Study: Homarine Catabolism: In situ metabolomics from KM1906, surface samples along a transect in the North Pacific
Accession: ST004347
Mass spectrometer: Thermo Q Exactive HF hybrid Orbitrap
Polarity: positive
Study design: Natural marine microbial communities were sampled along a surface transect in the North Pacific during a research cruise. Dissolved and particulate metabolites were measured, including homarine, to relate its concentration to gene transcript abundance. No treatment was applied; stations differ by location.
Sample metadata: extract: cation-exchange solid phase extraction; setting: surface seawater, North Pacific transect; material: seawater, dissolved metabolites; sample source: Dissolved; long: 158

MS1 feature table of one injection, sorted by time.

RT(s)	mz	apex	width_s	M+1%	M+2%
128	232.060	3.4e4	5	-	-
128	354.098	3.1e4	10	-	-
128	288.112	2.5e4	11	-	-
129	240.180	9.5e4	6	-	-
129	143.118	9.0e4	6	-	-
129	189.113	5.2e4	50	-	-
129	237.986	4.5e4	7	-	-
129	72.045	3.9e4	4	-	-
129	163.039	3.8e4	5	-	-
129	475.297	2.5e4	8	-	-
130	122.060	8.6e4	10	-	-
130	239.984	7.2e4	5	-	-
130	211.076	5.3e4	5	-	-
130	148.112	3.9e4	21	-	-
130	313.176	3.5e4	11	-	-
131	206.045	7.8e4	9	-	-
131	267.960	6.5e4	5	-	-
131	113.079	4.8e4	11	-	-
131	178.122	4.0e4	8	-	-
132	256.071	1.0e5	8	-	-
132	136.103	9.2e4	9	-	-
132	269.958	8.1e4	5	-	-
132	181.026	6.7e4	4	-	-
132	228.065	6.5e4	8	-	-
132	237.102	5.8e4	12	-	-
132	175.086	5.7e4	11	-	-
132	162.055	5.6e4	5	-	-
132	140.071	4.6e4	17	-	-
132	244.154	4.1e4	12	-	-
132	73.077	4.0e4	17	-	-
132	134.071	3.9e4	6	-	-
132	225.055	1.1e5	5	-	-
132	196.087	8.5e4	17	-	-
132	210.106	7.3e4	4	-	-
132	273.102	6.6e4	11	-	-
132	230.970	4.7e4	6	-	-
132	129.102	4.6e4	13	-	-
133	238.050	9.1e4	7	-	-
133	169.102	7.6e4	4	-	-
133	199.087	6.4e4	5	-	-
133	163.086	6.2e4	7	-	-
133	153.021	5.5e4	4	-	-
133	133.076	5.4e4	9	-	-
133	167.081	5.4e4	8	-	-
133	173.079	5.4e4	5	-	-
133	253.097	4.7e4	14	-	-
134	216.159	1.1e5	4	-	-
134	139.086	1.1e5	11	-	-
134	172.097	1.0e5	7	-	-
134	275.081	1.0e5	10	-	-
134	192.102	9.1e4	4	-	-
134	184.097	8.7e4	11	-	-
134	123.055	7.8e4	16	-	-
134	181.097	6.9e4	7	-	-
134	169.097	6.1e4	6	-	-
134	204.123	5.8e4	7	-	-
134	216.123	5.4e4	11	-	-
134	182.071	4.3e4	14	-	-
135	315.157	1.1e5	3	-	-
135	101.079	1.1e5	5	-	-
135	248.163	1.1e5	6	-	-
135	261.121	1.1e5	3	-	-
135	141.113	1.1e5	146	-	-
135	191.081	1.1e5	6	-	-
135	176.070	1.1e5	6	-	-
135	169.086	1.0e5	5	-	-
135	280.060	1.0e5	6	-	-
135	180.021	9.8e4	6	-	-
135	182.080	9.7e4	11	-	-
135	185.071	9.4e4	7	-	-
135	157.086	9.3e4	5	-	-
135	290.207	9.2e4	5	-	-
135	212.082	9.1e4	19	-	-
135	184.087	9.0e4	6	-	-
135	229.060	8.9e4	9	-	-
135	136.039	8.6e4	8	-	-
135	212.128	8.2e4	7	-	-
135	205.061	8.0e4	6	-	-
135	254.081	8.0e4	6	-	-
135	196.097	7.9e4	6	-	-
135	257.055	7.7e4	6	-	-
135	217.097	7.5e4	4	-	-
135	256.060	7.5e4	6	-	-
135	245.149	7.4e4	5	-	-
135	244.060	7.3e4	6	-	-
135	253.060	7.3e4	6	-	-
135	241.049	7.2e4	4	-	-
135	210.112	7.2e4	6	-	-
135	254.045	7.1e4	7	-	-
135	252.077	6.9e4	6	-	-
135	211.108	6.7e4	6	-	-
135	241.104	6.5e4	6	-	-
135	209.128	6.5e4	6	-	-
135	180.065	6.4e4	4	-	-
135	307.071	6.1e4	10	-	-
135	283.071	5.6e4	7	-	-
135	305.092	5.6e4	6	-	-
135	295.071	5.6e4	6	-	-
135	183.113	5.3e4	13	-	-
135	155.081	5.3e4	6	-	-
135	237.123	5.1e4	5	-	-
135	107.061	4.9e4	8	-	-
135	228.232	4.7e4	53	-	-
135	231.076	4.6e4	11	-	-
135	300.134	4.4e4	8	-	-
135	127.087	4.4e4	8	-	-
135	256.165	4.3e4	17	-	-
135	293.055	4.2e4	7	-	-
135	134.090	3.8e4	23	-	-
136	166.050	1.1e5	6	-	-
136	230.045	1.0e5	6	-	-
136	206.140	9.2e4	6	-	-
136	82.066	8.7e4	6	-	-
136	264.077	8.1e4	6	-	-
136	328.164	8.0e4	5	-	-
136	143.044	7.9e4	6	-	-
136	293.092	7.6e4	8	-	-
136	346.174	6.0e4	6	-	-
136	279.076	6.0e4	15	-	-
136	148.039	5.1e4	8	-	-
136	216.076	4.8e4	8	-	-
136	329.280	4.7e4	31	-	-
136	281.056	4.5e4	7	-	-
136	128.071	3.9e4	10	-	-
136	159.113	3.5e4	8	-	-
136	244.263	3.4e4	21	-	-
137	230.248	8.7e4	18	-	-
137	315.300	8.4e4	11	-	-
138	120.056	6.4e4	19	-	-
139	106.087	1.0e5	324	-	-
139	99.092	4.8e4	66	-	-
139	186.952	3.3e4	90	-	-
140	216.095	3.5e4	16	-	-
140	105.044	2.9e4	15	-	-
141	176.078	6.8e4	17	-	-
141	133.134	5.3e4	47	-	-
141	109.065	3.1e4	45	-	-
141	181.122	2.6e4	55	-	-
141	208.934	2.4e4	22	-	-
141	143.107	2.3e4	14	-	-
141	304.248	2.3e4	28	-	-
141	136.100	2.3e4	9	-	-
142	62.982	7.8e4	34	-	-
142	75.094	2.9e4	10	-	-
143	192.096	9.2e4	23	-	-
143	278.903	4.1e4	26	-	-
143	73.085	3.5e4	77	-	-
143	141.065	3.3e4	25	-	-
143	213.160	2.3e4	36	-	-
143	156.991	2.2e4	8	-	-
143	382.129	2.0e4	13	-	-
144	173.075	5.0e4	18	-	-
144	235.080	3.7e4	58	-	-
144	121.040	2.6e4	14	-	-
144	144.927	2.5e4	29	-	-
144	172.039	2.5e4	26	-	-
144	175.082	2.5e4	14	-	-
144	68.050	1.9e4	6	-	-
145	148.052	6.4e4	32	-	-
145	174.078	5.9e4	14	-	-
146	315.190	9.1e4	21	-	-
146	184.060	2.6e4	9	-	-
146	96.056	2.4e4	17	-	-
146	139.112	2.2e4	11	-	-
146	158.096	2.0e4	9	-	-
146	113.060	1.9e4	8	-	-
147	124.039	9.2e4	17	-	-
147	360.248	8.3e4	22	-	-
147	313.177	3.9e4	39	-	-
147	231.159	3.3e4	40	-	-
147	97.992	2.5e4	11	-	-
147	339.088	2.1e4	8	-	-
148	288.112	2.9e4	58	-	-
148	338.056	2.0e4	14	-	-
149	164.034	9.6e4	87	-	-
149	149.062	5.8e4	31	-	-
149	199.169	3.9e4	45	-	-
149	229.072	3.7e4	50	-	-
149	212.033	2.8e4	28	-	-
149	123.117	2.7e4	54	-	-
149	107.967	2.5e4	28	-	-
149	357.098	2.4e4	6	-	-
149	181.014	2.2e4	12	-	-
149	191.128	1.8e4	6	-	-
149	168.946	1.7e4	12	-	-
150	384.403	4.6e4	13	-	-
150	193.102	3.3e4	18	-	-
150	167.045	2.8e4	9	-	-
150	229.061	2.4e4	73	-	-
150	226.144	1.6e4	12	-	-
151	72.045	4.3e4	17	-	-
151	177.968	3.1e4	12	-	-
151	175.970	2.8e4	14	-	-
151	123.081	2.1e4	11	-	-
151	115.075	2.1e4	7	-	-
151	160.097	1.9e4	13	-	-
151	238.061	1.6e4	8	-	-
152	134.071	3.7e4	13	-	-
152	203.139	1.7e4	4	-	-
152	356.880	1.6e4	7	-	-
